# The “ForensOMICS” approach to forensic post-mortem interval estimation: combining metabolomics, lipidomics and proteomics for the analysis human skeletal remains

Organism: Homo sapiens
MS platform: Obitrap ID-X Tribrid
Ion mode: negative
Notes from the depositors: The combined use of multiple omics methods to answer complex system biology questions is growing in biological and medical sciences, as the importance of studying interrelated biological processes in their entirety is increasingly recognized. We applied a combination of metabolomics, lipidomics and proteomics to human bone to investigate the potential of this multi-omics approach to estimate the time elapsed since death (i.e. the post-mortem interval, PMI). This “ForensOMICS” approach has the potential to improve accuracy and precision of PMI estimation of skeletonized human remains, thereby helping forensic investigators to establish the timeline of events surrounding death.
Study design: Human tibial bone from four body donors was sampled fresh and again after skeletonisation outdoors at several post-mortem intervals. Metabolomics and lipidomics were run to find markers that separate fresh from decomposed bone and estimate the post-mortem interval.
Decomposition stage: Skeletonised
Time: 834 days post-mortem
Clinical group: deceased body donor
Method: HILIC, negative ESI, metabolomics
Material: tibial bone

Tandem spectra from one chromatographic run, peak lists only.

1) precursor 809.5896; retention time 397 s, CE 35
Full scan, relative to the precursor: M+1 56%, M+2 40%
#Peak m/z  RA
130.0865  85
168.1131  89
186.1235  53
425.2747  80
433.3780  54
516.4510  464
534.4616  449
564.4718  153
773.6123  1000
809.5889  738

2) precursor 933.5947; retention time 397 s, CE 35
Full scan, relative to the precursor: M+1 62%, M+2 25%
#Peak m/z  RA
99.9249  48
100.9329  685
115.9199  392
158.9746  1000
672.2708  40

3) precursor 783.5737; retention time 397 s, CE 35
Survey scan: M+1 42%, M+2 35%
#Peak m/z  RA
130.0865  93
168.1131  127
186.1234  56
195.0321  47
235.9672  47
297.7318  46
312.2634  60
363.1273  47
394.1883  47
407.4390  46
425.2743  87
490.4357  430
508.4458  458
522.4608  63
538.4576  48
687.4977  65
707.5067  64
718.4387  52
722.5326  67
737.5548  115
747.5971  1000
783.5735  727

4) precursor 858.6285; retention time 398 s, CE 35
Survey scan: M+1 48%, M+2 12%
#Peak m/z  RA
130.0863  84
153.1860  65
168.1130  66
186.1234  75
218.0369  64
252.2998  59
326.0545  74
364.3563  71
375.7348  73
415.1433  86
516.4512  353
534.4615  345
564.4740  178
604.9283  75
644.1114  83
655.6421  80
675.8304  65
773.6122  1000
776.5430  78
794.5602  111
841.7839  78

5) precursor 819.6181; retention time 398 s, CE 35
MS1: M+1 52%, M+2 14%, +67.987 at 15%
#Peak m/z  RA
130.0863  52
168.1128  49
516.4508  111
517.4537  237
534.4610  110
535.4645  271
564.4709  56
565.4749  133
774.6152  1000

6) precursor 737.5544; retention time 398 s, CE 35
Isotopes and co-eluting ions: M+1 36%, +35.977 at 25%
#Peak m/z  RA
100.9329  197
115.9199  89
158.9744  300
194.1732  51
204.8586  55
206.8566  55
295.8385  56
332.8854  57
367.8949  60
397.0255  61
416.2647  63
564.0204  62
626.6777  69
687.2354  66
691.5314  62
707.5074  993
722.5327  392
737.5541  1000

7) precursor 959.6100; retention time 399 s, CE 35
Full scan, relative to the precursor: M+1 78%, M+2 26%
#Peak m/z  RA
98.9270  346
100.9331  677
102.8886  395
115.9202  578
117.9463  392
155.8983  441
158.9742  1000
501.7834  625
540.1913  613
729.2547  643
844.5486  629

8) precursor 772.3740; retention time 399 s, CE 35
#Peak m/z  RA
98.1259  48
100.9329  400
115.9199  131
117.9550  56
125.1377  61
131.1662  57
132.1491  61
137.8932  67
158.9599  69
158.9744  319
170.8057  69
223.1651  84
283.9350  90
338.3560  85
435.9594  93
444.4120  86
462.2842  648
562.0365  122
594.3810  1000
600.1474  95
602.3257  97
726.4780  626

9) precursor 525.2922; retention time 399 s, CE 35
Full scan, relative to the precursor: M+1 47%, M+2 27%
#Peak m/z  RA
97.0977  13
102.8906  14
122.9775  23
159.1455  14
177.9688  13
272.0399  26
278.3410  15
294.1887  14
318.1068  13
469.7072  15
487.1538  15
525.2922  1000

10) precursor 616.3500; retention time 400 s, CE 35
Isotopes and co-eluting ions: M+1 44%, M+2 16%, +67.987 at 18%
#Peak m/z  RA
83.0735  50
102.9702  60
151.9998  55
198.9580  58
216.8494  53
376.2402  180
463.2855  169
480.2949  190
481.2974  1000
571.3469  683

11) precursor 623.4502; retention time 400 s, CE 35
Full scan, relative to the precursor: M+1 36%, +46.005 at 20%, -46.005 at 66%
#Peak m/z  RA
145.9060  745
178.9764  753
200.0354  726
285.6923  1000
384.0148  981
597.2017  925

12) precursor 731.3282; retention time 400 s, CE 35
#Peak m/z  RA
94.9986  143
100.9334  246
115.9206  168
158.9753  271
259.3021  123
375.2393  128
462.2884  485
463.2905  879
552.3381  287
553.3405  774
595.3876  637
685.4387  1000

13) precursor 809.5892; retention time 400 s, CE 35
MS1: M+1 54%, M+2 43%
#Peak m/z  RA
130.0863  109
168.1131  83
186.1233  63
312.2635  41
364.3561  48
425.2748  69
433.3778  50
516.4507  459
534.4609  410
564.4714  159
773.6121  1000
809.5883  755

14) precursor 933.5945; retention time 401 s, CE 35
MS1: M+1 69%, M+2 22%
#Peak m/z  RA
100.9329  700
112.0726  40
115.9199  424
144.1921  44
157.1177  45
158.9744  1000
184.1102  51
190.9537  53
452.7282  65
567.5330  59

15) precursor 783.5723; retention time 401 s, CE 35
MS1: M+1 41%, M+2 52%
#Peak m/z  RA
116.0359  279
133.8488  244
136.0276  267
158.8662  328
170.0811  298
303.8520  372
328.3865  345
360.1662  365
410.1870  352
490.4347  479
508.4466  513
539.5871  360
599.7289  384
647.3356  455
656.9888  471
737.5526  544
745.4043  401
747.5970  1000
783.5724  508

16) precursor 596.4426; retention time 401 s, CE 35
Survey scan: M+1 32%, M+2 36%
#Peak m/z  RA
153.8141  819
173.1270  896
210.0171  801
228.2735  812
392.1111  995
459.8167  910
541.6811  1000
551.2037  828

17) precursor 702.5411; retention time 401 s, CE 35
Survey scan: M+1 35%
#Peak m/z  RA
97.1193  78
152.9957  132
164.9271  76
322.1500  89
401.2885  85
702.5472  1000

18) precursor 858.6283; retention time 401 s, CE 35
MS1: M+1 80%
#Peak m/z  RA
151.8907  80
176.2125  91
192.2351  91
235.2489  113
303.1705  102
444.5007  118
516.4514  295
534.4614  297
564.4707  241
628.2849  112
644.6984  104
743.7476  121
773.6124  1000
794.5557  288
845.0724  115

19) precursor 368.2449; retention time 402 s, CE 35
#Peak m/z  RA
61.9309  136
96.9757  132
199.0443  166
201.9045  127
224.0760  380
255.7581  141
277.0154  118
296.0967  522
324.0915  1000

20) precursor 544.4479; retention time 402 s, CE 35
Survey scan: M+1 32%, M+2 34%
#Peak m/z  RA
184.0033  61
184.0427  146
375.2374  104
419.8544  61
462.2843  56
480.2949  788
498.3057  1000

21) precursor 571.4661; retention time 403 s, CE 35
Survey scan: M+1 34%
#Peak m/z  RA
93.0506  834
173.9162  966
174.9549  959
219.2595  852
242.9947  863
347.8315  845
348.3188  1000
391.2324  972
543.2054  825
545.5661  950

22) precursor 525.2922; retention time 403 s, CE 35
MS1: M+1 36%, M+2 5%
#Peak m/z  RA
272.0396  27
313.0420  7
525.2921  1000

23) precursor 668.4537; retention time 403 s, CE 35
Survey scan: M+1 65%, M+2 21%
#Peak m/z  RA
100.9330  864
102.0929  66
115.9199  376
123.1180  91
158.9745  1000
186.1805  70
244.8249  70
295.9465  68
414.4615  67
452.1171  72
610.2193  72

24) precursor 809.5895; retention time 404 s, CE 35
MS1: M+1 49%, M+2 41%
#Peak m/z  RA
123.1545  53
130.0865  107
155.0370  45
168.1130  100
186.1242  62
239.0077  42
261.0753  40
303.0620  42
323.6895  44
425.2746  76
433.3788  45
516.4513  416
534.4615  481
553.9141  59
564.4708  171
763.4286  47
773.6125  1000
809.5878  689

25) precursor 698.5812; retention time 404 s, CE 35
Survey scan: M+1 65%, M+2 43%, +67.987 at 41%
#Peak m/z  RA
115.1144  655
156.1848  652
485.5367  748
660.5333  1000

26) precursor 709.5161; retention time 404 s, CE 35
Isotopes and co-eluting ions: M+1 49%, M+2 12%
#Peak m/z  RA
100.9336  1000
106.0262  43
106.8883  41
112.9857  99
115.9208  511
158.9756  977
163.8061  42
166.8187  42
281.7307  42
300.9328  42
430.1750  49
663.6160  81

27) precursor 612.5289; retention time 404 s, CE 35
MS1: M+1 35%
#Peak m/z  RA
102.0488  548
112.9850  899
140.8995  540
260.1017  559
480.2946  1000
503.8067  704

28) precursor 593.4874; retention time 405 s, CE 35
#Peak m/z  RA
84.0085  1000
218.0235  365
266.9687  436
277.1425  473
430.3957  393
525.2887  451
547.4275  880

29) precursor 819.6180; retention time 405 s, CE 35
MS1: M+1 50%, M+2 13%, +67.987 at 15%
#Peak m/z  RA
130.0863  52
168.1130  87
186.1232  54
364.3555  48
425.2733  57
516.4509  340
534.4611  276
548.4762  48
564.4710  147
773.6122  1000

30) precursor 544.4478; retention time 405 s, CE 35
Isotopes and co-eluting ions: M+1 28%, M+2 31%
#Peak m/z  RA
350.4351  570
424.3112  527
482.2959  1000
500.3057  903

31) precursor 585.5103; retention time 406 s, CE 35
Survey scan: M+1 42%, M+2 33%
#Peak m/z  RA
77.0186  424
139.0062  1000
176.9660  547
201.0217  514
242.8446  496
247.1073  619
326.6779  482
491.4296  562

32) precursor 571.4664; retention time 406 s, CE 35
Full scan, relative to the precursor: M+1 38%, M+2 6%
#Peak m/z  RA
210.8774  305
246.8604  321
393.2335  1000
461.3493  336
525.3278  416

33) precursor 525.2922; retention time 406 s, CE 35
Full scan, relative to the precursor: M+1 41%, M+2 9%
#Peak m/z  RA
90.9730  8
91.9665  8
138.9396  10
164.0958  8
168.9489  8
215.9659  8
272.0393  31
291.7111  9
332.9523  8
525.2922  1000

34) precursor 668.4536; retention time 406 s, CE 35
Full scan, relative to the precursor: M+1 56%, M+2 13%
#Peak m/z  RA
100.9330  946
115.9200  483
158.9747  1000

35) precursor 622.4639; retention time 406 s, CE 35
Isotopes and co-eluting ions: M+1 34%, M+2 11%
#Peak m/z  RA
91.9414  75
94.0742  71
112.9849  1000
185.9513  76
189.8662  69
269.1560  69
275.8430  78
336.7079  76
576.4577  143
587.8945  105

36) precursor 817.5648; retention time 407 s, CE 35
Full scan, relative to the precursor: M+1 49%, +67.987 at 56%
#Peak m/z  RA
110.0196  359
112.9849  1000
114.8758  470
178.8098  579
316.3111  596
328.6939  631
530.7988  569
689.5611  875

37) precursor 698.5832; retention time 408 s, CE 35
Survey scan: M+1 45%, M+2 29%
#Peak m/z  RA
83.6517  78
86.7621  77
105.5820  88
173.4032  1000
173.4127  183
176.7308  86
190.6654  108
195.5335  85
323.6104  98
362.1797  92
449.8278  74
457.5201  109

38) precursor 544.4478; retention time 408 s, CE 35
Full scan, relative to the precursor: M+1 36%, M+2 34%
#Peak m/z  RA
184.0421  147
204.9388  45
249.7734  52
275.9584  48
328.1247  49
353.2470  48
375.2379  85
450.4165  46
462.2843  91
480.2950  792
498.3058  1000
544.4492  110

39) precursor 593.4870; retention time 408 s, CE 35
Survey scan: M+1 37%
#Peak m/z  RA
84.0085  711
116.9626  441
153.0549  421
201.9529  497
221.8302  422
343.0220  437
425.3132  446
547.4256  1000

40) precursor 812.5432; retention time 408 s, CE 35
#Peak m/z  RA
87.1090  387
112.9851  801
145.9419  573
186.1186  634
202.0551  741
273.3320  967
407.0895  915
511.2149  885
578.3867  869
584.9385  960
696.8259  1000

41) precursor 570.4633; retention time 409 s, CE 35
#Peak m/z  RA
94.9502  146
109.1004  134
119.8528  162
180.8085  148
225.2219  221
271.2254  183
273.7625  157
301.2999  148
314.2686  258
332.0984  144
375.2372  162
391.2321  591
392.2349  1000
480.2924  216
524.3323  738

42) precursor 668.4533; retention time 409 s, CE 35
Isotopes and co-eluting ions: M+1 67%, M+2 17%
#Peak m/z  RA
84.0039  84
100.9330  759
112.1226  67
115.9200  536
158.9746  1000
207.9052  60
233.8453  74
237.1029  67
605.9191  70

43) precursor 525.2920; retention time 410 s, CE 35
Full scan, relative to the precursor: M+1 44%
#Peak m/z  RA
92.9217  83
112.9274  77
119.9776  83
139.9963  86
151.9698  90
327.4060  92
363.7150  81
525.2926  1000

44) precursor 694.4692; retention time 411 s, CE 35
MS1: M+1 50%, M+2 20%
#Peak m/z  RA
100.9329  1000
115.9199  486
158.9743  913
558.2708  62

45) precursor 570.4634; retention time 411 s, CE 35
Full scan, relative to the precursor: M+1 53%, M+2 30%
#Peak m/z  RA
95.9495  250
97.0134  290
175.1590  275
199.1078  284
261.0481  293
387.7557  279
400.6811  267
423.3238  268
434.8269  283
480.2955  731
506.7800  324
519.4867  313
526.3372  1000

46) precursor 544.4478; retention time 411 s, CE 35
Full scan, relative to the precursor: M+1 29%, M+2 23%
#Peak m/z  RA
98.0600  45
184.0423  76
375.2383  92
391.2346  52
427.6672  48
456.0128  47
462.2840  80
480.0386  60
480.2950  692
498.3057  1000
503.3181  46

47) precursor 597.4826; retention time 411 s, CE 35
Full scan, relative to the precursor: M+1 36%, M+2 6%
#Peak m/z  RA
152.0975  270
249.9376  309
300.1605  280
353.1756  279
435.1386  296
552.4963  1000

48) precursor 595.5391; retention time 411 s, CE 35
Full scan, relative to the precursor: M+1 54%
#Peak m/z  RA
105.8882  939
163.1743  851
198.1200  846
293.7989  985
376.2507  1000
377.0139  922
390.8832  981
415.9735  982

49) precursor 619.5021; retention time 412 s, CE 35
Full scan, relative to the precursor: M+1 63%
#Peak m/z  RA
84.0084  1000
232.0486  341
293.1660  362
387.9440  336
404.1442  306
483.3005  333
573.3490  373
573.5162  344

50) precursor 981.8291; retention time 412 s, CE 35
#Peak m/z  RA
106.9068  258
201.9342  367
253.2163  870
375.8721  518
386.1615  456
535.4698  1000
783.2283  424

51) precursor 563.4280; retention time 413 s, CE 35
#Peak m/z  RA
517.4602  1000
563.4287  68

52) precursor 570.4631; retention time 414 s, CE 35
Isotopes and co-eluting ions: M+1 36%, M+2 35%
#Peak m/z  RA
119.0621  129
126.1030  149
145.0668  138
208.7967  109
223.0380  111
304.0102  129
352.8161  131
385.3572  116
391.2319  318
392.2343  1000
448.5413  135
480.2955  234
509.4016  141
517.7663  121
524.3306  667
570.4643  290

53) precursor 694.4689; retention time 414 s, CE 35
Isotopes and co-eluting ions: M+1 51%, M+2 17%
#Peak m/z  RA
100.9329  903
115.9199  508
158.9745  1000

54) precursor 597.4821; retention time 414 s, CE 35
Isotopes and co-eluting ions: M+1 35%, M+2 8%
#Peak m/z  RA
386.6957  468
462.4748  404
539.9474  556
541.7245  529
552.4966  1000

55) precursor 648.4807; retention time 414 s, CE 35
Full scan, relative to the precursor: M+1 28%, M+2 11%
#Peak m/z  RA
88.0556  57
93.0701  51
112.9848  811
138.0101  55
240.2209  59
269.8972  58
469.4033  62
480.2949  133
481.4040  131
483.3695  62
557.5128  63
602.4866  1000

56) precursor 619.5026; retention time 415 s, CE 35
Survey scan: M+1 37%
#Peak m/z  RA
77.0832  143
84.0087  205
112.9854  137
113.0653  149
115.0634  142
197.9147  148
265.7350  157
273.1424  139
366.8068  133
403.2469  133
483.2953  239
489.7853  172
510.5388  155
534.4856  229
560.1698  177
573.3466  361
573.4697  1000

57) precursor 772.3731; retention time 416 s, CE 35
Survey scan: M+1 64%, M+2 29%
#Peak m/z  RA
100.9329  285
108.9612  41
115.9200  166
142.0629  42
143.8802  46
158.9744  287
165.9246  50
206.9233  58
239.0811  54
375.2364  117
389.9679  72
451.8982  64
462.2840  671
531.1104  73
553.5667  61
594.3809  1000
666.5892  63
684.3326  66
726.4778  566

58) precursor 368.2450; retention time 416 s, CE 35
#Peak m/z  RA
85.1217  142
96.9716  126
104.9957  130
135.9541  154
183.0497  180
199.0443  185
224.0759  348
255.7597  170
268.0646  166
296.0967  562
324.0918  1000

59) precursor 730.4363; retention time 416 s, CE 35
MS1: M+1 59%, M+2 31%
#Peak m/z  RA
100.9329  375
115.9200  217
116.9016  80
117.8403  82
118.9304  117
136.8891  109
158.9745  465
188.0712  102
244.9918  117
271.7718  124
392.4515  120
404.9783  131
421.4853  116
427.0819  125
449.1991  150
462.2839  268
463.2864  329
464.2856  201
554.3335  416
596.3809  326
605.0865  114
686.4319  1000

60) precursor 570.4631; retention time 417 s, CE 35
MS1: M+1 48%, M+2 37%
#Peak m/z  RA
102.9821  149
391.2325  632
392.2343  1000
406.4865  187
524.3304  703
